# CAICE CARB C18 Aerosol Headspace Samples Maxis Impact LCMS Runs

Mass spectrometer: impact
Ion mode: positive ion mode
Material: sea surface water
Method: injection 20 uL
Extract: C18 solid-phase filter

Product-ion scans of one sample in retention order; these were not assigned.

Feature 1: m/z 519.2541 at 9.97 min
251.051	31
307.113	31
308.116	8
363.174	100
364.180	13
419.236	17
475.303	13
476.300	8
503.236	8
517.373	10

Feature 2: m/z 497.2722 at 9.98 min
123.119	20
160.866	18
163.161	18
365.188	19
385.152	28
441.217	100
442.230	30
443.213	23
454.309	17
494.553	18

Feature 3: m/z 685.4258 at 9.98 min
496.267	8
497.275	8
498.282	6
519.265	100
520.266	49
521.266	13
553.343	6
665.461	8
666.462	6
683.272	10

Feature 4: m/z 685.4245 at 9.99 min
496.272	14
497.275	9
507.938	6
519.263	100
520.270	29
521.265	7
552.331	6
665.460	7
674.252	6
683.429	12

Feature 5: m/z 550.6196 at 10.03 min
133.087	49
177.110	49
282.281	100
283.285	51
298.349	50
299.317	50
299.355	66
385.189	63
385.235	42
509.517	45

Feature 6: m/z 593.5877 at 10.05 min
129.994	16
186.999	22
207.142	15
269.010	24
296.285	17
310.315	100
430.293	21
483.251	16
535.086	18
554.870	16

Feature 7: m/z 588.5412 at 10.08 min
186.996	58
211.208	74
236.992	100
283.304	63
285.289	74
309.378	58
318.262	61
318.986	63
378.918	68
519.259	76

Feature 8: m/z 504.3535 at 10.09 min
235.054	18
291.114	69
292.124	10
347.181	100
348.183	25
349.184	6
403.239	44
404.246	15
405.259	7
459.315	14

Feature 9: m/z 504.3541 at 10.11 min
184.890	15
187.002	12
235.055	32
291.121	68
292.117	15
347.181	100
348.187	30
403.238	24
459.296	18
501.386	13

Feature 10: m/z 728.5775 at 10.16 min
133.085	16
177.115	10
221.139	6
221.169	6
625.383	6
685.437	100
686.438	80
686.526	7
687.444	28
711.572	8

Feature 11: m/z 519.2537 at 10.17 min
184.891	48
186.992	38
238.037	37
268.994	38
356.158	38
361.202	43
363.175	100
382.297	37
398.972	37
517.367	64

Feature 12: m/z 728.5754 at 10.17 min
133.087	18
177.114	9
253.296	7
341.349	6
685.440	100
686.438	58
687.443	22
688.445	7
711.558	11
712.571	7

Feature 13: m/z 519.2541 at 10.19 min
186.995	49
201.133	38
262.105	37
289.889	37
337.685	39
355.194	54
363.177	100
364.175	61
475.304	58
517.368	47

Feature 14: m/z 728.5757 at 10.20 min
133.085	14
326.172	7
513.263	9
565.397	9
569.317	8
685.435	100
686.441	72
686.742	7
687.441	14
688.449	9

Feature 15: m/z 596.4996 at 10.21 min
133.085	41
177.113	35
184.891	23
269.005	37
309.333	49
310.311	49
311.315	22
327.337	22
328.212	27
519.260	100

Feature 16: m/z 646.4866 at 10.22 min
93.071	70
141.132	60
167.179	49
169.196	51
184.895	71
227.877	51
255.226	49
459.252	52
565.134	62
579.427	100

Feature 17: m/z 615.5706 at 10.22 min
97.102	57
182.897	54
184.890	71
227.213	100
319.271	55
366.858	52
393.242	56
547.899	65
613.335	71
613.580	95

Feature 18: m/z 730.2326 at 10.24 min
285.038	34
431.017	21
467.101	33
468.099	18
469.104	19
541.124	33
685.442	100
686.440	79
687.435	29
688.996	20

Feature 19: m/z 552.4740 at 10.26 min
127.146	5
133.085	7
177.113	8
183.214	5
272.301	5
283.177	6
284.186	5
320.801	5
535.451	7
550.630	100

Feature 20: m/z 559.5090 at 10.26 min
123.117	6
133.081	5
186.999	6
204.920	5
241.013	5
282.280	5
310.909	6
514.222	7
557.441	100
557.567	5

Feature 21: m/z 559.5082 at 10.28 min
95.085	14
133.088	14
211.981	21
239.161	13
306.928	15
339.914	13
518.379	20
528.529	14
543.787	13
557.442	100

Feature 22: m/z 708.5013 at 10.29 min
439.205	23
495.268	100
496.268	42
551.331	100
552.331	32
553.341	23
607.392	89
608.398	55
663.459	88
664.459	35

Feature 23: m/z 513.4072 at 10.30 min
104.993	8
136.108	8
166.088	9
184.894	13
186.997	8
235.070	8
363.729	8
373.234	8
510.859	9
513.414	100

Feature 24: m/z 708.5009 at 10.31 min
439.203	25
495.269	100
496.276	38
551.331	93
552.340	43
553.338	11
607.394	83
608.397	43
663.460	64
664.459	34

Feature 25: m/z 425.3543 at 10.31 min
135.011	84
148.001	77
149.097	95
151.077	93
223.090	77
236.998	100
261.114	77
320.089	82
343.216	86
385.180	82

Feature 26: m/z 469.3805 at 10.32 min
129.990	91
133.082	93
141.092	94
184.891	100
222.978	82
225.879	98
350.030	87
385.198	89
453.354	98
465.083	78

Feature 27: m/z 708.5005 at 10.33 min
439.207	20
495.269	87
496.276	29
551.331	100
552.336	36
607.396	67
608.402	45
609.401	16
663.457	71
664.461	37

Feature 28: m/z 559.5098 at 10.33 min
148.922	5
211.993	5
251.006	5
315.153	5
322.149	5
327.356	6
348.240	5
519.259	8
557.442	20
559.518	100

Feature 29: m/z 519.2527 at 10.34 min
129.987	32
184.894	55
186.997	38
205.919	32
356.294	33
364.184	34
439.297	34
515.369	31
517.371	100
517.404	47

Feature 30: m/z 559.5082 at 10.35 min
129.990	19
184.890	26
187.005	21
311.008	20
400.077	20
449.293	18
480.366	17
540.431	19
557.437	100
557.515	19
